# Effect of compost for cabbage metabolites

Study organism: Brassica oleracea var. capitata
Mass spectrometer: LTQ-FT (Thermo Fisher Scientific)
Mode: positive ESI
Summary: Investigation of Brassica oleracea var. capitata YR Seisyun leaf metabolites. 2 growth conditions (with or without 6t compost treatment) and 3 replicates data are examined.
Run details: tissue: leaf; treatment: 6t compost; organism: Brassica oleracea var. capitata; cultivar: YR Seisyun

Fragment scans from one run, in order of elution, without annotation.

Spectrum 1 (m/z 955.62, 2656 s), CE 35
```text
  333.37 31
  335.41 38
  338.16 31
  613.49 66
  614.51 41
  740.85 41
  826.35 100
  831.29 56
  919.41 62
  937.32 83
```

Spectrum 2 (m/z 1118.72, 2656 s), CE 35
```text
  589.22 81
  764.32 41
  834.46 30
  877.44 43
  910.77 20
  962.69 22
  1006.37 32
  1074.52 34
  1080.74 28
  1091.51 100
```

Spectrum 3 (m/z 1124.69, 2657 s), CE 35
```text
  994.54 7
  995.61 6
  1065.64 100
  1066.64 99
  1105.65 22
  1106.72 24
```

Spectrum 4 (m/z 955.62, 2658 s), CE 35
```text
  332.94 45
  358.57 57
  575.77 40
  613.49 55
  614.23 47
  676.60 57
  696.20 51
  699.48 100
  874.04 72
  937.21 46
```

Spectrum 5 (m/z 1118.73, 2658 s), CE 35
```text
  499.37 55
  648.49 40
  654.40 100
  738.06 65
  910.72 41
  916.70 60
  962.75 48
  986.59 43
  1090.66 42
  1091.84 59
```

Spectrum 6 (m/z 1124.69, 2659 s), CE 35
```text
  994.67 7
  995.70 6
  1038.70 4
  1065.64 89
  1066.62 100
  1105.64 19
  1106.60 24
```

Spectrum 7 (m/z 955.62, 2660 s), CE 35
```text
  335.35 17
  596.70 30
  614.78 20
  679.33 17
  808.33 22
  809.26 40
  825.57 12
  826.47 36
  874.08 18
  937.29 100
```

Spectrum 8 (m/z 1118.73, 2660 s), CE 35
```text
  668.31 23
  915.39 26
  943.75 64
  977.64 48
  1006.23 35
  1008.73 45
  1012.46 27
  1033.54 54
  1090.90 100
  1091.66 79
```

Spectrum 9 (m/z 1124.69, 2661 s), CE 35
```text
  995.66 6
  1065.67 50
  1066.65 100
  1105.66 12
  1106.69 27
```

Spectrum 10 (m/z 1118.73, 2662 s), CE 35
```text
  780.62 13
  832.48 14
  876.30 13
  915.94 17
  962.77 26
  1005.75 27
  1008.69 93
  1075.98 33
  1091.63 100
  1100.49 17
```

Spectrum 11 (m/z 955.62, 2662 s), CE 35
```text
  351.37 48
  467.83 47
  504.43 52
  614.58 50
  790.27 57
  793.12 52
  807.63 70
  825.22 53
  843.07 94
  874.34 100
```

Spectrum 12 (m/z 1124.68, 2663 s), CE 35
```text
  994.61 7
  995.64 6
  1065.71 100
  1066.67 86
  1105.66 23
  1106.73 22
```

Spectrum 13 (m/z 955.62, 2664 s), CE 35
```text
  468.46 29
  481.30 34
  530.46 32
  659.21 29
  764.51 29
  808.43 43
  825.50 29
  852.69 37
  874.29 100
  937.49 70
```

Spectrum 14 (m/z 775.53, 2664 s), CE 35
```text
  497.22 5
  613.43 100
  663.24 6
  697.56 9
  701.95 7
  721.47 11
  739.54 30
  756.88 11
  757.49 33
  758.76 6
```

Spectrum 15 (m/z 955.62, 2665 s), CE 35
```text
  444.42 28
  660.69 91
  825.27 26
  834.71 34
  837.28 29
  841.71 35
  843.22 29
  874.08 57
  874.68 52
  937.55 100
```

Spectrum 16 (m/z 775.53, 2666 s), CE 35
```text
  387.41 8
  496.98 6
  611.62 7
  613.48 100
  631.48 6
  663.40 8
  701.86 12
  721.49 7
  739.59 13
  757.46 38
```

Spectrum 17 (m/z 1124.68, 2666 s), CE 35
```text
  994.55 4
  995.67 7
  1065.82 56
  1066.69 100
  1105.85 9
  1106.72 26
```

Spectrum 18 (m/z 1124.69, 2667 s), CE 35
```text
  994.59 7
  995.62 8
  1038.62 5
  1065.66 100
  1066.63 96
  1105.65 22
  1106.61 26
```

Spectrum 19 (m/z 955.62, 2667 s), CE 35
```text
  323.87 25
  378.20 23
  468.31 25
  597.36 20
  733.07 33
  758.39 41
  775.76 20
  808.32 26
  826.03 100
  937.39 59
```

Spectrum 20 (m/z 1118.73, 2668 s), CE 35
```text
  606.50 34
  650.46 96
  877.46 100
  900.42 28
  910.76 73
  962.71 41
  990.58 55
  1008.58 68
  1091.86 93
  1101.95 51
```

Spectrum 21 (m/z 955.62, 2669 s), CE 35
```text
  357.64 47
  486.05 31
  512.15 17
  740.61 35
  762.54 34
  807.32 21
  825.39 22
  826.21 70
  844.43 18
  937.21 100
```

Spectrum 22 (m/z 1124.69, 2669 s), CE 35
```text
  994.60 6
  995.60 8
  1065.67 95
  1066.64 100
  1096.63 4
  1105.67 21
  1106.74 25
```

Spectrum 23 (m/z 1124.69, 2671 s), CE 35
```text
  994.55 7
  995.67 8
  1065.63 86
  1066.63 100
  1105.62 21
  1106.62 26
```

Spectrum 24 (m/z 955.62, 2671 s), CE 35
```text
  519.51 28
  536.29 22
  647.35 33
  761.60 20
  768.28 22
  792.73 33
  803.37 13
  817.90 25
  825.98 53
  937.30 100
```

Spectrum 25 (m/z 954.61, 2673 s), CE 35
```text
  333.25 12
  335.62 11
  345.64 7
  503.43 7
  595.45 13
  613.48 100
  807.48 14
  872.91 19
  879.29 7
  936.45 25
```

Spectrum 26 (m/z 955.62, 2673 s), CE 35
```text
  613.44 36
  646.05 20
  678.57 24
  758.06 17
  825.46 23
  826.57 20
  843.34 21
  859.48 22
  880.63 20
  937.40 100
```

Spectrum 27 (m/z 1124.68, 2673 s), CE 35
```text
  994.62 6
  995.67 7
  1038.70 4
  1065.65 83
  1066.65 100
  1105.67 16
  1106.66 26
```

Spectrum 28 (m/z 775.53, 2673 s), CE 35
```text
  369.46 8
  613.49 100
  645.42 6
  663.57 14
  679.31 8
  697.45 12
  702.04 7
  721.42 15
  739.40 13
  757.38 46
```

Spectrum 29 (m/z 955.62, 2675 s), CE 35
```text
  613.44 30
  696.61 26
  714.70 59
  790.30 38
  807.52 39
  808.31 41
  825.72 43
  826.42 25
  841.70 55
  937.48 100
```

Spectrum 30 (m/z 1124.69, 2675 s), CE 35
```text
  994.58 5
  995.60 7
  1065.71 79
  1066.66 100
  1105.66 17
  1106.67 26
```

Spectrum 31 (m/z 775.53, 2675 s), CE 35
```text
  405.16 9
  515.62 9
  595.72 8
  613.50 100
  645.46 6
  663.35 7
  697.21 12
  721.52 15
  739.36 23
  757.44 52
```

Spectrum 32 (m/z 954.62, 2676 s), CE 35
```text
  337.49 6
  503.49 6
  539.41 7
  595.59 15
  613.45 100
  675.00 7
  697.46 9
  807.37 9
  825.28 23
  936.10 12
```

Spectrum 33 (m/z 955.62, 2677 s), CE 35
```text
  536.64 21
  545.60 35
  614.39 26
  714.49 37
  761.57 25
  809.46 21
  825.36 29
  826.30 42
  874.16 21
  937.26 100
```

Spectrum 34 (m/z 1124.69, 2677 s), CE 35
```text
  994.56 6
  995.69 6
  1065.64 71
  1066.63 100
  1105.63 17
  1106.64 24
```

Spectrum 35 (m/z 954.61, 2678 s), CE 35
```text
  406.21 6
  463.28 6
  479.24 6
  595.67 12
  613.46 100
  695.45 9
  828.07 6
  829.17 12
  935.87 8
  936.69 8
```

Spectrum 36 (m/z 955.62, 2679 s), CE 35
```text
  333.43 26
  572.17 24
  650.68 29
  697.06 24
  790.34 36
  808.37 100
  826.25 73
  880.36 51
  895.50 25
  937.40 28
```

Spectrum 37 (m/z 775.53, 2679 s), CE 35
```text
  613.50 100
  655.54 9
  663.45 8
  697.57 5
  701.92 5
  703.41 5
  721.42 12
  739.53 12
  757.36 34
```

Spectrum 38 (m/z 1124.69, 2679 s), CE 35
```text
  994.59 5
  995.62 7
  1065.63 69
  1066.62 100
  1105.67 13
  1106.70 26
```

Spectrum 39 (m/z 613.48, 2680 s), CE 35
```text
  335.23 10
  337.38 11
  489.44 9
  503.41 27
  521.40 49
  529.41 10
  539.37 26
  557.43 9
  577.46 7
  595.52 100
```

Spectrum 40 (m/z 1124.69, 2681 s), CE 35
```text
  994.59 8
  995.70 8
  1065.65 89
  1066.65 100
  1096.71 4
  1105.70 22
  1106.67 26
```

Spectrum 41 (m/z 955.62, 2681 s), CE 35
```text
  285.34 45
  446.16 36
  613.74 43
  614.61 44
  808.15 48
  825.25 100
  826.29 46
  873.78 34
  936.97 93
  937.63 81
```

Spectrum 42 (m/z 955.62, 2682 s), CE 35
```text
  281.85 17
  321.15 14
  523.22 18
  614.40 19
  807.46 12
  808.41 22
  809.65 23
  824.55 11
  826.35 61
  937.31 100
```

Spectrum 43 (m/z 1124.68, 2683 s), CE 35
```text
  994.67 5
  995.63 6
  1065.61 74
  1066.62 100
  1096.74 4
  1105.65 16
  1106.61 26
```

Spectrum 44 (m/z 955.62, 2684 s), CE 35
```text
  412.54 26
  444.56 25
  457.64 17
  663.88 21
  792.66 27
  808.05 32
  825.13 48
  826.40 77
  873.83 29
  937.46 100
```

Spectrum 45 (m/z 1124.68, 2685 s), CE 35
```text
  994.55 8
  995.58 8
  1065.66 100
  1066.69 93
  1105.66 24
  1106.74 24
```

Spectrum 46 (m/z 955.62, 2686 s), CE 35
```text
  308.09 70
  362.38 34
  486.37 33
  792.98 56
  826.33 80
  843.53 53
  844.34 37
  873.92 85
  880.67 34
  937.28 100
```

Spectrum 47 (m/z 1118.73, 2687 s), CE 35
```text
  605.49 31
  612.69 24
  667.48 64
  736.26 51
  920.73 36
  964.17 34
  971.83 24
  1013.61 42
  1090.85 36
  1091.78 100
```

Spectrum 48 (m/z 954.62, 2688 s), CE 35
```text
  595.37 16
  613.46 98
  695.55 14
  726.72 14
  789.31 14
  807.36 29
  824.85 19
  825.56 22
  873.11 32
  936.38 100
```

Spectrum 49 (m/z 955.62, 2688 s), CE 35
```text
  313.53 18
  468.48 32
  486.51 21
  614.46 23
  683.56 19
  825.51 22
  826.21 48
  843.02 24
  874.36 21
  937.50 100
```

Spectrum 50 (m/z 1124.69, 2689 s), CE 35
```text
  994.55 5
  995.67 6
  1065.66 61
  1066.64 100
  1105.65 13
  1106.62 25
```

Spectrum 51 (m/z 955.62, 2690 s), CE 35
```text
  580.73 10
  613.44 10
  614.41 10
  646.49 10
  704.78 16
  790.35 19
  808.54 21
  826.26 26
  874.41 20
  937.36 100
```

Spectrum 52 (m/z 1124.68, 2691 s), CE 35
```text
  994.65 7
  995.64 5
  1065.72 100
  1066.65 90
  1105.73 24
  1106.69 24
```

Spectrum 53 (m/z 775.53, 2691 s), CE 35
```text
  531.45 8
  548.03 6
  553.83 10
  611.48 7
  613.48 100
  697.26 8
  702.05 8
  721.32 10
  739.63 13
  757.42 48
```

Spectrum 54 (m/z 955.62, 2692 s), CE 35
```text
  335.30 18
  578.88 31
  597.33 28
  613.55 38
  649.43 24
  807.30 19
  826.14 43
  892.29 20
  927.64 21
  937.21 100
```

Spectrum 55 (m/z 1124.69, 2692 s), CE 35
```text
  994.56 6
  995.60 7
  1065.62 75
  1066.63 100
  1105.67 16
  1106.61 28
```

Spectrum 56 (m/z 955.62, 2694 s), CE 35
```text
  335.28 30
  613.53 44
  614.42 37
  636.30 24
  740.01 27
  768.47 20
  825.51 65
  826.46 23
  919.46 20
  937.37 100
```

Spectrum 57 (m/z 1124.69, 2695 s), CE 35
```text
  994.60 8
  995.72 7
  1065.68 94
  1066.64 100
  1105.67 23
  1106.66 24
```

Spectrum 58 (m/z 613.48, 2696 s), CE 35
```text
  335.28 12
  337.33 9
  489.48 10
  503.48 20
  521.54 37
  529.38 8
  539.50 30
  543.47 11
  557.48 9
  595.46 100
```

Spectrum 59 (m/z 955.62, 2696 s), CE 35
```text
  295.39 17
  374.35 34
  492.57 20
  499.28 20
  825.36 20
  826.19 34
  842.41 14
  874.05 15
  919.41 19
  937.37 100
```

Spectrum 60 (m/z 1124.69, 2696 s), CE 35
```text
  994.59 7
  995.62 5
  1037.80 4
  1065.70 100
  1066.66 82
  1105.69 23
  1106.66 21
```

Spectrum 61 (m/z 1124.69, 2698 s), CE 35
```text
  994.57 5
  995.61 7
  1065.66 76
  1066.64 100
  1096.59 4
  1105.72 17
  1106.76 26
```

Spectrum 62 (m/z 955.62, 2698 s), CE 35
```text
  647.46 23
  668.59 23
  712.62 21
  722.39 29
  732.97 20
  826.31 43
  843.62 21
  874.39 33
  919.44 36
  937.39 100
```

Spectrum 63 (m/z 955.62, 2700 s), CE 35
```text
  331.55 23
  596.48 27
  799.33 14
  806.47 29
  807.27 17
  808.32 35
  825.26 20
  826.45 25
  869.30 19
  937.24 100
```

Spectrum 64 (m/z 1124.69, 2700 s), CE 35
```text
  994.59 7
  995.68 7
  1065.66 96
  1066.65 100
  1105.64 21
  1106.63 28
```

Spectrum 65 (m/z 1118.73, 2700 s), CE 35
```text
  505.03 33
  697.58 45
  779.36 68
  895.72 100
  912.43 35
  920.43 33
  962.62 63
  989.42 35
  1008.50 35
  1074.57 48
```

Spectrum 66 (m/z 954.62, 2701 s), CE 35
```text
  517.39 10
  519.35 7
  552.39 9
  595.61 18
  613.47 100
  699.45 8
  807.12 17
  824.44 18
  829.35 10
  936.26 50
```

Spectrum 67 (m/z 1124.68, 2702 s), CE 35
```text
  994.57 6
  995.65 7
  1038.65 4
  1065.64 67
  1066.63 100
  1105.69 17
  1106.66 26
```

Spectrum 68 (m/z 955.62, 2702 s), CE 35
```text
  403.27 29
  595.73 16
  685.44 25
  696.55 14
  790.48 30
  793.16 13
  808.29 27
  826.27 27
  869.07 15
  937.21 100
```

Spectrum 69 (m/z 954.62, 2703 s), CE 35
```text
  467.25 5
  551.03 8
  577.89 5
  595.43 21
  613.44 100
  756.54 9
  807.67 14
  842.51 6
  872.62 12
  936.23 56
```

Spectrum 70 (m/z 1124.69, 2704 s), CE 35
```text
  994.62 8
  995.65 6
  1065.64 100
  1066.65 83
  1105.69 23
  1106.65 21
```

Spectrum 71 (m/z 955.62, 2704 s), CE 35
```text
  518.77 21
  596.55 18
  614.67 50
  699.44 16
  779.45 15
  807.76 15
  808.39 21
  825.99 29
  873.87 12
  937.33 100
```

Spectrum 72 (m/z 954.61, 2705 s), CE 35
```text
  307.97 9
  333.51 7
  365.22 7
  369.39 6
  595.53 18
  613.47 100
  698.31 8
  807.17 25
  825.44 38
  936.33 42
```

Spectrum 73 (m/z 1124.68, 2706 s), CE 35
```text
  994.61 7
  995.62 7
  1038.65 5
  1065.66 93
  1066.65 100
  1105.65 21
  1106.64 27
```

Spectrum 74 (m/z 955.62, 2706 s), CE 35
```text
  405.24 17
  461.25 25
  613.12 21
  614.63 59
  659.26 36
  808.43 49
  813.46 24
  936.44 16
  937.29 100
  939.28 17
```

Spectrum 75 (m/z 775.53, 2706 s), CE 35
```text
  289.10 5
  497.19 6
  613.53 100
  663.41 10
  677.50 5
  679.26 5
  697.40 12
  721.58 6
  739.53 10
  757.52 25
```

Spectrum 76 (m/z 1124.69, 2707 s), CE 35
```text
  994.60 8
  995.63 8
  1065.69 100
  1066.65 100
  1096.67 4
  1105.72 23
  1106.67 25
```

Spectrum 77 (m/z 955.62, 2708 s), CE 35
```text
  438.60 19
  614.68 50
  705.83 34
  777.62 41
  790.38 93
  807.60 26
  808.30 61
  843.30 26
  906.49 21
  937.41 100
```

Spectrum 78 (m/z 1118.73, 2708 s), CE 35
```text
  444.47 34
  769.87 28
  815.47 48
  864.32 39
  910.76 55
  956.52 21
  1008.58 100
  1075.50 21
  1091.97 41
  1101.15 31
```

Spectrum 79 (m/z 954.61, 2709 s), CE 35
```text
  308.18 7
  613.43 100
  629.57 8
  697.39 10
  713.20 6
  773.48 16
  807.09 16
  868.02 11
  872.63 16
  936.26 61
```

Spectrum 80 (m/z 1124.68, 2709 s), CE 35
```text
  994.59 9
  995.61 6
  1065.68 100
  1066.63 85
  1105.69 24
  1106.65 21
```

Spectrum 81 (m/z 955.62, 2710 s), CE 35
```text
  421.47 9
  540.74 12
  613.65 9
  614.68 12
  758.38 10
  775.23 9
  808.15 19
  834.42 8
  843.30 31
  937.29 100
```

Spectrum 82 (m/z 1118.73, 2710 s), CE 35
```text
  763.34 24
  910.58 100
  948.65 28
  956.98 30
  962.96 27
  1005.24 93
  1070.59 28
  1086.79 28
  1090.65 29
  1091.81 57
```

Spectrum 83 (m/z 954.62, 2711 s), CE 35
```text
  333.43 7
  595.36 18
  613.45 100
  658.95 7
  695.47 9
  773.13 7
  791.71 6
  806.78 12
  825.19 8
  936.40 28
```

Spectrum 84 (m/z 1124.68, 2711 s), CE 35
```text
  994.60 6
  995.67 6
  1038.68 4
  1065.67 100
  1066.65 78
  1105.68 25
  1106.64 21
```

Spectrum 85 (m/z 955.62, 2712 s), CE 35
```text
  519.13 74
  541.52 35
  621.93 32
  639.69 38
  790.13 39
  825.19 82
  825.98 37
  843.77 32
  909.87 43
  937.38 100
```

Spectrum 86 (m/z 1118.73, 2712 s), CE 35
```text
  790.52 38
  844.34 47
  910.50 63
  922.82 31
  985.60 38
  1008.71 43
  1049.47 46
  1082.82 62
  1091.19 34
  1091.84 100
```

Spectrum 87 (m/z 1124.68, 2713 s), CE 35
```text
  994.60 6
  995.70 7
  1065.71 90
  1066.65 100
  1105.73 19
  1106.69 26
```

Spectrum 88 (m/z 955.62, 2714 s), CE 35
```text
  377.42 14
  411.28 18
  441.01 14
  814.48 15
  825.64 34
  833.52 13
  843.65 18
  874.31 13
  919.89 13
  937.31 100
```

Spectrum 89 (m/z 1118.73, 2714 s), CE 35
```text
  508.45 27
  601.58 56
  648.45 50
  719.82 27
  795.51 39
  948.74 37
  1008.48 100
  1047.57 40
  1075.70 68
  1091.75 90
```

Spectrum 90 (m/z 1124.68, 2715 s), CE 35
```text
  994.58 7
  995.58 6
  1065.63 88
  1066.62 100
  1096.65 4
  1105.65 19
  1106.61 26
```

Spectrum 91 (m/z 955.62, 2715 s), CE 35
```text
  425.33 27
  524.54 23
  536.49 25
  613.87 27
  706.10 56
  825.33 38
  826.17 26
  873.92 41
  901.51 25
  937.08 100
```

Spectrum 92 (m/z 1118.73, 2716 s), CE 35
```text
  586.30 32
  623.71 41
  689.43 37
  761.58 53
  940.80 45
  1007.50 72
  1008.53 64
  1014.01 42
  1075.75 40
  1091.59 100
```

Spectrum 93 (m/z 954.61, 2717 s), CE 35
```text
  341.31 10
  595.47 28
  613.49 100
  757.10 11
  774.24 10
  806.90 30
  824.36 13
  825.24 23
  873.48 9
  936.25 59
```

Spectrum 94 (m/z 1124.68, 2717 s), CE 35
```text
  994.64 6
  995.72 6
  1065.67 100
  1066.63 87
  1105.68 21
  1106.67 23
```

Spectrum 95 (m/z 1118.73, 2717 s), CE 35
```text
  625.48 55
  675.43 69
  763.77 30
  769.56 34
  912.73 100
  916.53 41
  984.50 80
  1005.41 72
  1075.70 70
  1091.63 97
```

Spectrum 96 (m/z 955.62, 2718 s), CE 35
```text
  544.35 20
  577.15 19
  612.85 18
  613.67 42
  699.47 14
  874.44 21
  881.16 34
  897.97 18
  937.39 100
  938.92 15
```

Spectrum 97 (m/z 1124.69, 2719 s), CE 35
```text
  994.57 9
  995.63 5
  1065.68 100
  1066.65 83
  1105.62 25
  1106.64 21
```

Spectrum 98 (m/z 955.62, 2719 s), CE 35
```text
  335.31 22
  465.37 23
  699.15 22
  721.49 30
  774.23 28
  826.24 25
  835.61 20
  873.72 20
  919.44 25
  937.33 100
```

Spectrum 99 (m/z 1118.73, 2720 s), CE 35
```text
  406.45 15
  554.48 20
  560.56 15
  668.57 18
  797.66 18
  859.22 15
  961.77 16
  1008.82 24
  1075.38 29
  1091.63 100
```

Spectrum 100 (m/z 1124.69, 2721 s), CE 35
```text
  994.61 9
  995.63 7
  1065.73 100
  1066.63 97
  1105.69 22
  1106.68 25
```
